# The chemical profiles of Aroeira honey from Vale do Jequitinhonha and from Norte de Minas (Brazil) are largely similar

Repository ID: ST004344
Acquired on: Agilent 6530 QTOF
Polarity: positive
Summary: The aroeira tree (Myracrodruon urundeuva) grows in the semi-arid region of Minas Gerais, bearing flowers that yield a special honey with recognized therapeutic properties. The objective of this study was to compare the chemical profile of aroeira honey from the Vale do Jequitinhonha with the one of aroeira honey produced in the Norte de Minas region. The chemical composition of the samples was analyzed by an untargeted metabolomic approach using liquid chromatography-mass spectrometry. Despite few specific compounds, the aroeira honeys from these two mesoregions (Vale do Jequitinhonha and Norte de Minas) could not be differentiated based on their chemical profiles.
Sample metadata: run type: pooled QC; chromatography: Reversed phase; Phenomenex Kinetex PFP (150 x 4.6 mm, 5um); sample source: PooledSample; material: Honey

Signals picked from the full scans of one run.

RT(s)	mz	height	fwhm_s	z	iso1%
87	255.269	1.1e3	5	-	-
88	302.145	3.6e3	9	-	-
88	273.185	1.2e3	14	-	-
88	122.054	1.5e3	25	-	-
88	127.072	1.1e3	12	-	-
88	193.928	1.1e3	6	-	-
89	234.149	2.8e3	52	-	-
89	213.185	1.1e3	6	-	-
89	382.148	2.3e3	43	-	-
89	114.066	1.6e3	8	-	-
89	218.933	1.2e3	10	-	-
90	123.048	1.1e3	6	-	-
90	112.955	2.1e3	6	-	-
90	193.930	1.3e3	19	-	-
91	140.956	4.3e3	26	-	-
91	132.102	1.5e3	4	-	-
91	429.243	1.1e3	18	-	-
91	168.951	1.4e3	13	-	-
92	122.945	1.3e3	7	-	-
92	124.936	1.1e3	27	-	-
93	142.949	1.4e3	21	-	-
94	110.955	1.1e3	4	-	-
95	240.942	2.5e3	64	-	-
95	141.003	2.2e3	47	-	-
95	422.328	1.1e3	16	-	-
95	193.929	1.5e3	5	-	-
95	154.975	1.3e3	17	-	-
95	220.924	1.1e3	10	-	-
96	175.919	1.9e3	14	-	-
97	392.291	1.4e3	5	-	-
97	441.801	1.2e3	39	-	-
97	234.908	1.2e3	27	-	-
99	218.931	1.2e3	11	-	-
101	113.964	1.7e3	16	-	-
101	123.054	1.1e3	3	-	-
101	122.947	1.2e3	10	-	-
101	250.086	1.2e3	11	-	-
101	112.999	1.1e3	45	-	-
102	138.964	4.0e3	51	-	-
103	149.060	1.5e3	4	-	-
105	353.305	1.1e3	6	-	-
107	122.097	3.2e3	3	-	-
107	109.944	2.1e3	4	-	-
107	168.950	1.2e3	10	-	-
107	124.040	1.1e3	15	-	-
107	142.905	1.1e3	11	-	-
108	107.070	1.5e3	4	-	-
108	329.173	1.4e3	11	-	-
108	105.034	1.3e3	18	-	-
108	163.040	1.3e3	4	-	-
108	255.269	1.2e3	7	-	-
109	924.013	1.6e3	9	-	-
109	213.185	1.1e3	6	-	-
110	106.972	1.9e3	19	-	-
110	116.929	1.1e3	4	-	-
110	150.114	1.5e3	3	-	-
110	141.960	1.3e3	8	-	-
111	168.951	1.3e3	8	-	-
111	233.136	1.2e3	19	-	-
111	135.080	1.2e3	9	-	-
112	216.940	1.3e3	5	-	-
113	371.318	1.1e3	21	-	-
113	116.933	1.2e3	3	-	-
113	250.086	1.1e3	5	-	-
114	297.239	1.5e3	11	-	-
114	137.964	1.4e3	24	-	-
115	198.930	1.4e3	27	-	-
115	110.955	1.2e3	8	-	-
115	127.041	1.1e3	8	-	-
115	207.033	1.1e3	21	-	-
115	149.063	1.5e3	5	-	-
116	112.956	1.7e3	3	-	-
116	150.112	1.2e3	22	-	-
116	371.313	1.2e3	8	-	-
116	382.151	1.8e3	6	-	-
117	234.907	1.4e3	14	-	-
117	392.288	1.2e3	28	-	-
117	311.139	1.2e3	9	-	-
118	198.931	1.7e3	15	-	-
118	429.240	1.3e3	17	1	36
118	331.319	1.1e3	20	-	-
119	175.920	1.8e3	19	-	-
119	392.290	1.1e3	4	-	-
119	419.314	1.1e3	10	-	-
119	353.302	1.1e3	11	-	-
120	118.086	2.9e3	54	-	-
120	116.932	1.6e3	8	-	-
120	142.949	1.2e3	22	-	-
122	122.946	1.3e3	11	-	-
122	134.941	1.2e3	5	-	-
122	315.154	1.1e3	4	-	-
123	140.956	3.3e3	24	-	-
124	168.953	1.3e3	13	-	-
124	218.930	1.7e3	11	-	-
124	122.053	1.5e3	9	-	-
124	250.088	1.2e3	2	-	-
125	393.297	2.2e3	53	-	-
125	132.004	1.2e3	3	-	-
125	146.959	3.3e3	5	-	-
125	122.951	3.1e3	4	-	-
125	143.056	2.3e3	4	-	-
125	244.941	2.1e3	53	-	-
125	194.929	2.0e3	5	-	-
125	128.024	1.6e3	4	-	-
125	156.959	1.6e3	5	-	-
125	235.935	1.4e3	3	-	-
125	146.933	1.1e3	4	-	-
126	112.972	4.7e3	4	-	-
126	161.980	4.3e3	4	-	-
126	108.963	4.1e3	3	-	-
126	173.935	2.8e3	3	-	-
126	214.916	2.6e3	4	-	-
126	100.956	2.3e3	6	-	-
126	204.900	1.9e3	3	-	-
126	110.959	1.7e3	2	-	-
126	148.950	1.4e3	5	-	-
126	164.902	1.4e3	5	-	-
126	224.906	1.3e3	3	-	-
126	243.941	1.3e3	11	-	-
126	236.931	1.1e3	4	-	-
126	249.046	1.1e3	5	-	-
126	129.020	1.1e3	4	-	-
126	206.885	1.1e3	4	-	-
126	234.934	3.8e3	4	-	-
126	143.970	3.8e3	5	-	-
126	347.135	1.7e3	3	-	-
126	192.934	1.6e3	6	-	-
126	190.908	1.3e3	4	-	-
126	168.895	1.3e3	4	-	-
126	156.957	1.2e3	4	-	-
126	110.975	1.1e3	7	-	-
126	162.982	1.1e3	8	-	-
126	441.296	1.1e3	7	-	-
126	180.976	1.1e3	7	-	-
127	122.097	3.1e3	4	-	-
127	181.903	2.0e3	3	-	-
127	163.978	1.6e3	3	-	-
127	145.013	1.5e3	5	-	-
127	179.903	1.4e3	3	-	-
127	234.875	1.3e3	6	-	-
127	353.303	1.3e3	9	-	-
127	176.963	1.3e3	4	-	-
127	317.114	1.1e3	4	-	-
127	315.158	2.0e3	7	-	-
127	109.944	2.0e3	4	-	-
127	116.995	1.8e3	6	-	-
127	121.955	1.7e3	6	-	-
127	113.060	1.5e3	3	-	-
127	297.238	1.4e3	8	-	-
127	107.069	1.4e3	3	-	-
127	363.112	1.1e3	4	-	-
128	172.873	2.7e3	4	-	-
128	329.172	1.5e3	9	1	30
128	218.932	1.4e3	8	-	-
128	154.907	1.3e3	7	-	-
128	121.029	3.3e3	7	-	-
128	113.964	1.7e3	12	-	-
129	104.009	2.6e3	15	-	-
129	271.262	1.1e3	3	-	-
129	193.929	1.1e3	6	-	-
129	152.903	2.2e3	6	-	-
129	118.086	1.8e3	6	-	-
129	112.999	1.3e3	4	-	-
129	124.960	1.1e3	5	-	-
130	109.102	1.6e3	7	-	-
130	198.931	1.1e3	4	-	-
130	129.054	1.1e3	15	-	-
130	138.964	3.6e3	6	-	-
130	100.932	1.5e3	15	-	-
130	150.112	1.2e3	8	-	-
130	175.922	1.2e3	5	-	-
130	142.948	1.1e3	4	-	-
131	203.053	1.7e3	6	-	-
131	175.919	1.4e3	3	-	-
131	140.956	3.2e3	7	-	-
131	943.992	1.4e3	8	-	-
131	122.054	1.2e3	3	-	-
131	338.341	1.2e3	6	-	-
132	152.980	1.6e3	6	-	-
132	274.142	2.4e3	3	-	-
132	297.241	1.7e3	5	-	-
132	130.008	1.4e3	4	-	-
133	293.180	1.5e3	4	-	-
133	369.281	1.3e3	5	-	-
133	410.275	1.1e3	6	-	-
133	196.877	1.9e3	4	-	-
133	431.242	1.9e3	7	-	-
134	258.898	1.9e3	3	-	-
134	358.835	1.7e3	3	-	-
134	124.924	3.9e3	3	-	-
134	336.844	3.7e3	3	-	-
134	266.843	2.6e3	4	-	-
134	190.913	2.3e3	3	-	-
134	276.872	2.0e3	2	-	-
134	526.757	1.7e3	3	-	-
134	426.823	1.1e3	2	-	-
134	416.792	1.1e3	3	-	-
135	280.819	4.4e3	3	-	-
135	292.845	3.8e3	3	-	-
135	282.817	3.3e3	3	-	-
135	208.885	2.7e3	3	-	-
135	458.772	2.0e3	2	-	-
135	442.795	1.9e3	2	-	-
135	214.852	1.8e3	5	-	-
135	432.767	1.3e3	2	-	-
135	116.891	1.2e3	4	-	-
135	369.277	1.1e3	7	-	-
135	345.146	1.4e3	8	-	-
135	326.816	1.3e3	4	-	-
137	409.272	3.8e3	7	-	-
137	144.065	3.8e3	4	-	-
137	244.941	1.3e3	7	-	-
137	441.195	1.1e3	4	-	-
137	457.271	1.8e3	7	1	43
138	288.109	4.0e3	4	1	23
138	246.096	2.6e3	3	-	-
138	175.119	2.3e3	3	-	-
138	356.086	2.2e3	4	-	-
138	166.960	1.5e3	7	-	-
138	168.077	1.5e3	4	-	-
138	232.133	4.6e3	73	-	-
138	156.076	4.0e3	8	-	-
138	224.113	3.7e3	3	1	24
138	120.954	2.3e3	6	-	-
138	106.973	2.1e3	3	-	-
138	220.109	1.7e3	3	-	-
138	340.114	1.5e3	7	-	-
138	104.071	1.2e3	4	-	-
138	393.297	1.2e3	6	-	-
138	542.148	1.1e3	6	-	-
139	256.130	4.0e3	8	-	-
139	106.066	2.9e3	9	-	-
139	138.964	2.6e3	6	-	-
139	218.103	2.3e3	8	-	-
139	104.009	1.6e3	7	-	-
139	391.284	1.6e3	8	-	-
139	276.108	1.2e3	6	-	-
139	128.071	1.2e3	7	-	-
139	481.189	1.2e3	7	-	-
139	277.105	1.2e3	5	-	-
139	134.893	1.1e3	6	-	-
139	349.160	1.1e3	3	-	-
139	312.130	3.5e3	3	1	16
139	190.099	3.0e3	4	-	-
139	236.112	2.4e3	4	-	-
139	131.930	2.3e3	5	-	-
139	150.027	2.2e3	3	-	-
139	923.014	2.1e3	8	-	-
139	170.083	2.1e3	9	-	-
139	189.158	1.5e3	4	-	-
139	193.931	1.1e3	4	-	-
140	121.051	4.5e3	6	-	-
140	241.944	2.2e3	6	-	-
140	368.156	1.7e3	7	-	-
140	152.904	1.6e3	5	-	-
140	141.003	1.4e3	7	-	-
140	175.918	1.3e3	5	-	-
140	122.058	1.3e3	8	-	-
140	128.952	1.3e3	6	-	-
140	100.933	1.2e3	6	-	-
140	140.958	2.6e3	5	-	-
140	386.167	1.5e3	7	-	-
140	272.120	1.2e3	9	-	-
140	113.964	1.1e3	6	-	-
141	152.072	2.0e3	6	-	-
141	334.093	1.4e3	3	-	-
141	244.943	1.3e3	7	-	-
141	382.153	1.1e3	5	-	-
141	413.267	3.5e3	8	-	-
141	301.017	3.5e3	3	-	-
141	251.036	3.5e3	2	-	-
141	169.008	3.5e3	4	-	-
141	249.046	3.2e3	3	-	-
141	225.037	1.8e3	2	-	-
141	142.949	1.1e3	5	-	-
142	445.088	4.6e3	2	-	-
142	316.994	4.0e3	4	-	-
142	247.129	3.6e3	4	-	-
142	280.995	2.9e3	3	-	-
142	229.119	2.6e3	4	-	-
142	415.053	2.5e3	3	-	-
142	132.102	2.4e3	3	-	-
142	118.087	2.3e3	6	-	-
142	231.099	2.2e3	5	-	-
142	405.097	2.0e3	3	-	-
142	404.097	1.6e3	6	-	-
142	254.996	1.6e3	4	-	-
142	351.216	1.2e3	4	-	-
142	266.984	1.2e3	2	-	-
142	230.102	1.2e3	5	-	-
142	445.797	1.2e3	6	-	-
142	181.071	1.1e3	4	-	-
143	497.056	4.7e3	4	-	-
143	451.030	4.0e3	3	-	-
143	279.041	3.9e3	2	-	-
143	332.968	3.5e3	5	-	-
143	348.129	3.0e3	5	-	-
143	150.113	2.9e3	4	-	-
143	130.992	2.0e3	3	-	-
143	124.086	2.0e3	5	-	-
143	410.166	1.6e3	4	-	-
143	189.015	1.5e3	4	-	-
143	192.055	1.3e3	4	-	-
143	360.177	1.2e3	6	-	-
143	233.135	1.1e3	4	-	-
143	350.146	1.1e3	7	-	-
143	313.099	1.1e3	4	-	-
143	325.071	4.6e3	4	-	-
143	497.059	4.5e3	4	-	-
143	174.077	4.4e3	4	-	-
143	190.104	3.7e3	4	-	-
143	234.990	3.7e3	4	-	-
143	220.114	3.6e3	6	-	-
143	338.145	3.5e3	7	-	-
143	272.965	3.4e3	4	-	-
143	508.164	2.6e3	3	-	-
143	314.134	2.5e3	3	-	-
143	458.186	2.4e3	5	-	-
143	124.991	2.3e3	8	-	-
143	437.055	2.2e3	3	-	-
143	274.091	2.2e3	5	-	-
143	488.196	2.0e3	5	-	-
143	239.122	1.9e3	8	-	-
143	202.073	1.9e3	7	-	-
143	320.138	1.9e3	6	-	-
143	140.986	1.9e3	8	-	-
143	212.925	1.8e3	3	-	-
143	471.185	1.6e3	4	-	-
143	398.163	1.5e3	5	-	-
143	453.034	1.4e3	4	-	-
143	394.172	1.3e3	4	-	-
143	426.161	1.1e3	6	-	-
144	187.020	4.5e3	3	-	-
144	307.061	4.1e3	3	-	-
144	102.056	4.0e3	3	-	-
144	244.119	4.0e3	3	-	-
144	241.081	3.6e3	3	-	-
144	229.030	3.3e3	4	-	-
144	290.080	3.3e3	3	-	-
144	414.161	3.2e3	5	-	-
144	144.024	2.8e3	3	-	-
144	155.023	2.7e3	3	-	-
144	126.949	2.7e3	3	-	-
144	259.040	2.5e3	3	-	-
144	202.107	2.5e3	4	-	-
144	146.022	2.2e3	2	-	-
144	252.139	2.2e3	6	-	-
144	470.187	2.2e3	4	-	-
144	412.182	2.2e3	4	-	-
144	440.176	2.0e3	4	-	-
144	449.003	2.0e3	4	-	-
144	388.118	1.9e3	5	-	-
144	198.969	1.8e3	8	-	-
144	202.071	1.7e3	6	-	-
144	285.008	1.7e3	4	-	-
144	277.050	1.7e3	3	-	-
144	241.029	1.7e3	4	-	-
144	114.092	1.6e3	5	-	-
144	199.035	1.6e3	5	-	-
144	140.023	1.4e3	6	-	-
144	217.027	1.4e3	2	-	-
144	297.013	1.2e3	3	-	-
144	254.116	1.2e3	8	-	-
144	250.128	4.6e3	6	-	-
144	290.124	4.6e3	5	-	-
144	219.047	4.5e3	5	-	-
144	405.051	4.3e3	4	-	-
144	216.980	3.6e3	3	-	-
144	220.082	3.5e3	7	-	-
144	387.042	2.3e3	3	-	-
144	479.048	1.7e3	3	-	-
144	316.102	1.6e3	4	-	-
144	169.026	1.6e3	4	-	-
144	125.034	1.6e3	8	-	-
144	171.024	1.6e3	5	-	-
144	126.969	1.1e3	11	-	-
144	211.021	1.1e3	4	-	-
144	216.126	1.1e3	7	-	-
145	263.073	4.7e3	3	-	-
145	260.112	4.7e3	3	-	-
145	547.143	4.5e3	4	-	-
145	187.079	4.0e3	3	-	-
145	397.073	3.6e3	3	-	-
145	261.029	3.5e3	2	-	-
145	268.104	3.2e3	3	-	-
145	349.071	2.3e3	3	-	-
145	172.061	2.1e3	3	-	-
145	567.105	2.0e3	3	-	-
145	183.050	2.0e3	3	-	-
145	495.024	1.9e3	4	-	-
145	112.040	1.9e3	2	-	-
145	396.151	1.7e3	9	-	-
145	265.087	1.6e3	2	-	-
145	113.000	1.5e3	5	-	-
145	821.160	1.4e3	8	-	-
145	126.023	1.4e3	2	-	-
145	113.023	1.2e3	2	-	-
145	709.198	4.6e3	2	-	-
145	295.115	4.0e3	4	-	-
145	729.158	3.9e3	2	-	-
